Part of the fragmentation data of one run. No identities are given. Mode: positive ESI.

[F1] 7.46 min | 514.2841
100.048 100
133.087 48
228.838 13
231.855 76
242.122 20
329.836 35
332.815 17
379.761 12
395.741 50
476.457 10

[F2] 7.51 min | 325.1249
118.915 74
128.945 46
152.906 35
202.902 41
213.841 58
214.855 64
220.902 100
232.863 23
262.859 88
307.172 24

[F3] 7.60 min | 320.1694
118.917 18
125.047 19
130.977 32
156.949 31
168.882 33
181.937 29
182.922 21
202.910 100
214.837 22
215.856 23

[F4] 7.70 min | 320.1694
107.079 30
110.056 23
125.059 36
142.944 26
154.892 40
184.886 42
189.079 24
201.894 43
202.909 100
220.928 34

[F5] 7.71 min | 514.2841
100.048 100
175.108 26
214.089 16
249.856 28
251.112 38
311.821 23
337.046 22
341.333 26
400.194 28
422.820 17

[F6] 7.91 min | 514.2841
100.048 100
117.063 11
127.076 12
183.083 9
301.117 18
329.833 11
330.832 28
352.810 42
375.313 11
400.742 34

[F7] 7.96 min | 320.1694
123.052 59
125.066 26
136.930 26
154.911 22
170.037 51
182.909 24
184.898 28
200.918 22
202.907 100
208.947 23

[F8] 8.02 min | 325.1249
127.065 32
133.026 84
154.890 30
184.888 36
202.908 55
216.911 50
220.916 100
220.957 54
232.869 57
238.093 27

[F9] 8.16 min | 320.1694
134.887 6
140.926 9
152.897 8
171.069 10
182.904 9
184.894 31
202.903 100
204.919 20
214.863 16
260.876 14

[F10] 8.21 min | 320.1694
100.046 37
140.950 35
159.894 48
180.891 50
184.893 100
197.860 17
198.858 22
202.898 54
220.925 33
242.890 27

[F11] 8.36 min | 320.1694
100.049 43
117.916 29
120.948 27
125.059 33
134.885 35
163.823 40
172.857 39
184.894 39
198.882 100
202.903 89

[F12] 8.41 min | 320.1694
100.043 14
134.889 26
141.887 18
159.895 11
174.891 12
182.908 14
194.875 17
200.901 15
202.906 100
256.821 13

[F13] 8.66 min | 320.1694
100.042 18
125.060 17
142.953 21
144.915 25
176.956 30
197.084 17
197.847 15
202.904 100
222.136 15
262.767 16

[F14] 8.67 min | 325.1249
114.091 34
116.974 21
190.832 22
202.907 100
210.885 21
211.862 44
216.857 39
220.917 41
226.032 29
259.868 21

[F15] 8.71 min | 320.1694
106.920 27
140.922 43
147.901 30
158.863 30
184.904 29
202.907 100
212.867 33
214.853 46
215.863 42
224.871 31

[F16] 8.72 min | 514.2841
100.046 100
117.052 38
228.792 13
242.864 8
266.010 7
326.845 14
329.832 32
343.082 15
385.044 28
404.139 8

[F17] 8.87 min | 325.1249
177.030 71
178.964 56
182.896 35
192.055 36
202.906 100
204.911 59
216.921 76
220.920 38
246.866 36
270.066 66

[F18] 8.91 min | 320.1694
100.047 100
101.048 17
101.947 40
112.962 18
125.059 24
140.908 26
152.899 26
159.891 29
202.900 49
215.866 28

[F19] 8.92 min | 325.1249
113.936 21
148.054 24
159.100 24
160.080 25
162.050 19
188.930 21
200.914 35
202.907 100
214.849 33
220.918 29

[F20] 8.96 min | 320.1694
125.057 94
133.924 45
136.060 47
173.067 30
182.914 36
184.892 32
186.906 42
202.903 100
220.924 49
289.729 35

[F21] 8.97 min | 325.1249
136.978 72
144.918 27
147.040 28
154.905 26
160.910 33
162.055 100
178.878 25
202.906 92
216.869 53
220.909 58

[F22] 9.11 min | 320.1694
100.042 100
101.051 29
113.056 30
113.076 21
188.921 44
200.926 33
202.905 96
231.860 49
277.147 32
299.345 24

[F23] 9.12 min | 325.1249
107.086 19
122.949 17
126.874 17
130.064 12
134.060 11
168.941 14
200.918 29
202.901 100
220.916 25
280.899 10

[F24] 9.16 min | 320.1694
100.046 100
118.036 22
125.061 28
158.882 21
172.949 12
184.895 33
196.866 14
202.909 58
217.039 30
234.151 19

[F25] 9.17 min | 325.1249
102.024 18
106.069 26
107.046 18
140.919 19
193.106 15
202.907 100
203.876 12
204.210 14
220.917 80
220.970 12

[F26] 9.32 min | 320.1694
100.047 100
100.080 67
111.887 36
123.059 28
125.057 51
143.037 28
171.068 40
184.917 63
198.927 65
202.911 85

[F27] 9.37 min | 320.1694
100.046 19
101.045 20
152.903 23
153.916 23
161.893 13
169.044 25
182.905 14
184.893 16
202.908 100
257.814 13

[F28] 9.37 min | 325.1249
117.071 35
150.910 40
174.852 32
176.908 35
178.907 36
184.899 37
202.906 100
209.859 37
220.914 75
260.856 41

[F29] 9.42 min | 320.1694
100.045 50
120.952 51
122.949 33
136.883 32
172.865 40
182.914 42
184.898 45
186.910 37
202.905 100
220.916 36

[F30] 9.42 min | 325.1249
126.876 28
131.045 17
149.021 26
158.903 21
202.905 100
206.942 24
220.919 66
247.869 19
253.101 25
262.891 19

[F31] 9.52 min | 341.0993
136.927 32
152.898 33
184.891 38
202.903 100
204.871 58
204.920 28
206.883 71
206.987 98
244.879 32
282.852 36

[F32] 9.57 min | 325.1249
140.943 19
140.986 22
174.880 31
184.915 14
202.908 100
214.861 17
220.919 22
232.875 29
238.865 20
240.893 14

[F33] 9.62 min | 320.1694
100.047 100
152.902 35
153.902 19
159.900 53
171.059 20
184.901 47
202.908 48
204.942 25
216.853 48
220.905 23

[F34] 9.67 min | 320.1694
100.049 67
135.961 18
159.893 23
197.942 18
202.911 100
203.971 13
215.858 37
220.922 38
246.820 16
256.821 19

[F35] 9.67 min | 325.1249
134.900 25
144.911 21
152.907 21
162.916 48
202.911 100
206.815 27
220.903 20
227.859 50
227.903 15
264.881 51

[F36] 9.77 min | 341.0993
139.113 27
156.891 28
159.890 36
180.917 29
192.877 34
202.910 100
220.924 76
222.910 52
226.909 32
280.887 27

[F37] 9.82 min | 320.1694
100.046 100
134.891 18
136.932 19
152.902 49
159.898 26
172.063 28
181.873 17
202.909 50
220.921 34
238.840 18

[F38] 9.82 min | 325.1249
100.934 27
115.030 38
178.955 27
180.865 71
184.898 27
202.908 100
203.089 27
204.918 17
205.215 17
220.924 60

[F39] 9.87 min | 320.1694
100.049 100
102.943 31
104.895 29
122.911 25
125.021 26
128.945 31
132.915 84
182.905 30
202.904 98
258.863 38

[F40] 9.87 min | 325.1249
100.048 13
112.927 14
135.079 51
148.914 12
152.894 25
161.992 26
166.894 18
192.889 36
202.903 100
215.202 21

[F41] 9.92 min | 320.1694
100.051 100
120.080 25
132.913 40
136.929 25
159.896 60
164.822 34
184.894 26
202.907 20
220.924 57
221.116 24

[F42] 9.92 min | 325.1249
144.912 100
158.979 67
161.114 24
162.898 61
163.042 41
192.882 22
196.832 23
202.905 31
220.913 77
227.867 27

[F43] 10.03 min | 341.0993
113.902 23
114.918 58
128.863 38
140.904 28
140.950 48
141.882 25
202.910 100
204.905 40
220.905 31
246.921 65

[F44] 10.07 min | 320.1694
100.048 100
125.061 16
131.048 13
143.021 21
145.094 15
188.918 28
194.963 14
202.908 30
214.080 21
302.776 33

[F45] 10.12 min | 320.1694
122.943 24
127.079 19
128.960 50
159.900 18
174.957 54
182.902 14
199.025 13
202.907 100
220.924 47
232.850 57

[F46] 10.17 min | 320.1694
100.046 100
100.107 16
101.054 15
132.919 28
158.894 22
159.903 19
186.877 17
186.911 36
202.907 37
215.863 19

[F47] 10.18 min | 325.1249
120.050 100
126.875 42
131.073 30
140.869 37
151.111 20
192.894 38
198.921 22
202.909 51
204.909 45
220.920 26

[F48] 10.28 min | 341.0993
109.872 19
136.929 17
190.854 12
202.906 100
215.855 10
220.919 51
222.876 26
223.859 8
254.839 23
320.094 19

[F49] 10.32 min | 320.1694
100.047 92
140.949 33
156.886 43
157.087 48
182.911 31
184.895 30
202.906 48
214.850 100
220.916 31
285.864 61

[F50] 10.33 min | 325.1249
109.003 37
146.875 34
154.961 51
172.857 29
176.885 33
186.905 20
202.910 33
220.917 100
226.838 21
228.870 24

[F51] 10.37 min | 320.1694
100.048 100
101.048 34
105.060 7
121.026 8
134.890 22
184.902 15
197.859 10
202.908 23
220.920 11
223.818 9

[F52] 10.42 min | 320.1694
100.046 100
100.084 18
100.958 27
123.081 46
125.056 13
144.934 8
159.897 11
202.910 15
218.859 27
236.100 23

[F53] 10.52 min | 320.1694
100.045 73
102.059 23
107.050 26
118.913 19
168.910 61
171.876 32
197.852 37
202.906 100
220.914 41
285.776 22

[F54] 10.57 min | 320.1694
100.048 100
101.045 46
120.915 23
125.063 31
149.915 19
198.930 23
202.909 77
207.000 21
223.922 19
256.819 36

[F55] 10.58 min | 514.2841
100.044 100
117.063 23
120.047 15
135.087 27
217.050 10
232.064 15
248.790 12
319.756 24
325.725 20
399.170 46

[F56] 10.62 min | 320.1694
100.047 88
109.098 28
114.980 48
184.896 82
195.114 32
196.867 37
197.864 28
202.025 37
202.907 85
214.860 100

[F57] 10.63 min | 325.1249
129.926 30
154.891 66
168.806 11
173.135 13
187.043 21
187.874 32
202.902 100
215.865 32
220.915 69
222.907 28

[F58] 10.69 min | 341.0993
103.038 25
112.106 20
128.892 66
142.943 17
156.879 33
198.890 16
202.906 100
220.921 22
238.869 43
262.860 27

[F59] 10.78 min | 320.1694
100.046 100
125.057 19
156.954 11
159.901 14
183.907 27
186.911 10
202.895 41
220.917 39
220.959 9
232.868 16

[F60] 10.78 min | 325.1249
160.983 17
184.892 25
187.871 13
202.907 100
204.902 12
212.868 13
214.850 12
220.912 61
256.997 21
258.094 22

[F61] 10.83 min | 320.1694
100.051 100
112.966 20
122.906 27
125.054 17
135.969 16
144.921 20
159.893 18
172.937 16
202.908 54
256.823 14

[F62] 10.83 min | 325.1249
118.913 20
128.868 20
152.894 21
157.093 27
180.889 16
202.901 100
214.855 35
220.918 19
222.914 25
227.867 14

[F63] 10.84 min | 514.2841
117.052 71
120.087 100
146.076 23
216.898 35
275.288 29
317.890 28
325.399 24
367.436 64
377.035 53
408.793 95

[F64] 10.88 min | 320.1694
100.048 100
104.896 10
116.941 23
120.949 12
123.055 18
184.892 19
197.852 12
202.904 43
214.855 36
220.912 12

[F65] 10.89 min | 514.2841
100.049 100
117.048 23
130.106 15
173.114 26
243.009 41
273.869 37
300.884 30
329.819 17
365.759 23
506.882 24

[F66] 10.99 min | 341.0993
125.877 21
165.863 21
182.864 31
185.888 13
190.848 14
202.904 100
204.905 19
210.832 14
218.869 15
236.876 46

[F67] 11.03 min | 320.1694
100.049 100
125.057 51
134.893 35
135.095 60
140.965 39
140.987 35
144.917 38
152.894 43
200.933 36
286.787 37

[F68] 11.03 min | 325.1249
100.046 50
105.069 93
109.075 100
114.941 72
140.953 66
201.906 38
202.915 85
220.922 38
224.841 25
230.861 27

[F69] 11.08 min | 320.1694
100.047 100
101.061 18
123.083 34
142.955 18
161.048 42
172.861 43
182.909 25
202.907 84
214.852 41
256.836 15

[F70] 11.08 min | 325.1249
124.954 44
140.945 16
161.888 37
178.884 19
184.891 22
195.966 28
202.910 100
203.787 15
204.927 33
220.928 28

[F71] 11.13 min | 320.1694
100.045 42
101.063 15
111.043 44
120.938 30
122.939 19
134.891 14
200.931 19
202.906 40
220.916 100
241.045 15

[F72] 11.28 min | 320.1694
100.049 100
101.045 49
118.918 15
120.891 32
122.936 18
160.904 25
168.895 17
184.901 14
202.909 89
244.881 25

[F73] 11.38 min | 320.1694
100.047 100
101.055 51
125.057 47
152.903 26
159.913 56
162.071 26
184.897 34
202.905 60
220.916 33
225.843 25

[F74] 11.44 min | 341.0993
122.944 22
124.980 32
170.946 31
176.886 20
186.907 32
186.935 16
202.907 100
214.096 30
218.005 20
278.147 46

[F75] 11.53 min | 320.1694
100.048 100
128.096 13
128.936 11
140.919 9
145.898 16
148.988 16
184.895 12
202.907 41
244.871 14
284.163 11

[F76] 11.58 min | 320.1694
100.053 40
103.946 32
113.968 66
125.058 100
130.868 42
164.029 26
169.018 56
184.908 33
202.906 58
214.853 33

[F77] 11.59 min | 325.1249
138.013 27
174.875 12
184.889 33
197.851 19
200.937 36
202.903 65
214.858 21
219.905 26
220.920 100
238.865 12

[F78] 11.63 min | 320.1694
100.043 62
118.918 18
120.950 15
121.053 22
125.059 18
129.063 24
182.907 23
184.893 53
202.905 100
256.819 16

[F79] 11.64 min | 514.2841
100.050 100
101.046 37
111.869 20
113.086 71
117.058 21
193.058 26
288.815 25
356.702 22
370.800 14
389.780 11

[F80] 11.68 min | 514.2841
100.048 100
108.041 38
110.060 60
117.061 30
194.969 13
224.914 15
300.872 48
356.855 24
388.776 24
410.741 29

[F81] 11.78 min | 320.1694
100.047 30
101.055 24
113.054 22
142.901 26
152.902 17
164.945 31
184.896 18
200.893 22
202.904 100
229.037 31

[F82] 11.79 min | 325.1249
100.075 39
123.000 100
167.919 26
168.896 18
197.852 29
201.052 22
202.912 23
209.838 40
220.899 74
247.067 66

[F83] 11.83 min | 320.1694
100.045 62
140.911 17
141.885 28
150.836 21
156.968 28
161.903 21
163.042 22
180.914 22
184.895 22
202.909 100

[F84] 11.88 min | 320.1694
100.049 100
101.052 66
112.963 39
122.102 30
184.894 36
200.903 27
200.935 29
202.909 50
232.852 27
287.725 27

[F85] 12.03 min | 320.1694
100.051 100
112.089 18
114.981 46
159.065 19
159.894 53
160.900 51
184.893 27
202.911 43
220.914 22
284.832 35

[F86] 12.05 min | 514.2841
100.047 100
117.051 6
152.065 9
263.181 11
302.802 6
328.766 13
329.829 13
343.753 10
429.080 6
442.774 11

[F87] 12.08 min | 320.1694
100.046 100
101.050 17
125.057 11
134.890 7
140.948 17
162.824 5
164.915 7
183.902 5
184.908 5
202.904 11

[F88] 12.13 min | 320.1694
100.040 50
101.055 23
119.081 39
119.970 27
125.064 23
159.987 24
179.028 26
202.905 100
220.914 20
232.857 21

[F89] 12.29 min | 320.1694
100.048 100
125.062 43
148.828 25
152.895 14
153.901 17
202.907 78
205.115 12
214.855 20
216.856 15
220.913 34

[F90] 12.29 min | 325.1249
104.057 14
105.064 42
135.041 100
147.909 21
161.048 16
161.066 13
170.861 63
202.911 85
206.902 16
231.861 22

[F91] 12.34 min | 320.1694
100.047 100
100.905 10
120.986 8
122.930 7
141.902 15
148.898 14
156.972 8
184.898 5
202.905 58
214.861 18

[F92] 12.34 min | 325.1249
107.034 23
119.048 45
152.904 42
172.988 30
194.943 24
202.905 100
204.898 32
205.019 48
220.915 43
264.877 35

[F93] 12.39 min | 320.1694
100.047 100
109.060 25
125.056 23
133.898 22
161.899 19
184.891 21
186.911 21
200.917 32
202.905 54
209.869 20

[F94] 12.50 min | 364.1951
100.051 49
132.043 30
152.903 100
192.869 44
197.849 28
214.855 88
215.867 31
232.869 49
233.841 43
293.817 37

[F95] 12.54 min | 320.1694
100.044 100
101.055 42
123.076 18
125.063 14
128.970 13
152.903 17
161.079 15
182.936 19
184.897 22
202.899 24

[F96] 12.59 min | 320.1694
100.045 100
100.952 22
144.912 34
146.847 28
149.059 27
164.072 27
176.938 26
202.917 24
204.880 43
256.823 37

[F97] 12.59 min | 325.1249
140.029 19
146.926 28
154.874 21
158.937 51
162.897 16
165.909 21
188.902 21
189.015 20
202.906 100
232.851 32

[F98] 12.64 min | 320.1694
100.047 100
112.971 9
140.955 12
175.075 8
184.888 16
197.848 16
201.925 17
202.907 48
215.862 20
246.844 10

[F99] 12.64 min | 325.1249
102.064 20
105.062 28
136.924 100
144.942 22
160.912 42
193.092 43
222.868 21
227.869 22
244.870 59
270.815 35

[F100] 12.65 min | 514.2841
100.047 100
117.048 39
141.104 16
151.073 65
200.130 31
215.927 26
242.821 66
288.848 31
293.849 23
365.772 20

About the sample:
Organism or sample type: Homo sapiens
MS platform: 6530 QTOF
Time: 0 h
Dataset: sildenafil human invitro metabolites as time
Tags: sildenafil, metabolism
Repository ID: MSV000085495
